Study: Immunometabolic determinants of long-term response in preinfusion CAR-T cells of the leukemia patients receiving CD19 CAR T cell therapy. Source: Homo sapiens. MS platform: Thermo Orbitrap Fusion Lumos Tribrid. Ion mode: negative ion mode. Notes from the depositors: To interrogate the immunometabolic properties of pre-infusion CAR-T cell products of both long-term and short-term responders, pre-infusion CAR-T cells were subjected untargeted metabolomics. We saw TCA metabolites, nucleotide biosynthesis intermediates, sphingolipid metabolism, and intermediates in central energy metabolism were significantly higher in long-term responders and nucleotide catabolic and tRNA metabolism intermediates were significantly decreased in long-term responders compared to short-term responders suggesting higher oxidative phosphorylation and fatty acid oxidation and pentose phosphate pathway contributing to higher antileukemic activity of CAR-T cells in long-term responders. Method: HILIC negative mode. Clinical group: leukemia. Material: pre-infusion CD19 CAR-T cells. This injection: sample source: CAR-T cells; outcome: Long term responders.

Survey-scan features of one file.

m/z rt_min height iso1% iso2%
266.804 5.94 8.9e4 - -
270.798 5.94 8.2e4 - -
212.839 5.94 3.8e4 - -
202.113 5.94 3.2e4 - -
175.025 5.94 3.0e4 - -
290.883 5.94 2.8e4 - -
242.897 5.95 4.4e4 - -
187.861 5.95 4.2e4 - -
192.959 5.95 2.8e4 - -
268.801 5.96 1.3e5 - -
91.030 5.96 1.2e5 - -
121.944 5.96 8.1e4 - -
133.014 5.96 4.3e4 - -
75.010 5.96 3.2e4 - -
326.760 5.96 3.1e4 - -
75.011 5.96 2.9e4 - -
210.842 5.97 6.6e4 - -
295.820 5.97 3.3e4 - -
244.893 5.97 2.9e4 - -
170.833 5.98 1.5e5 - -
218.103 5.98 1.3e5 17 -
168.836 5.98 9.8e4 - -
172.830 5.98 8.9e4 - -
201.686 5.98 7.5e4 - -
174.829 5.98 4.0e4 - -
195.906 5.98 3.0e4 - -
110.036 5.98 2.7e4 - -
129.994 5.99 4.5e4 - -
171.027 5.99 2.7e4 - -
202.099 5.99 9.2e4 - -
225.019 5.99 7.8e4 - -
227.016 5.99 7.5e4 - -
171.947 5.99 4.8e4 - -
252.038 5.99 2.8e4 - -
157.013 5.99 2.7e4 - -
257.983 6.00 4.2e4 - -
277.089 6.00 4.0e4 - -
366.886 6.00 3.7e4 - -
290.948 6.00 2.7e4 - -
202.036 6.01 3.3e4 - -
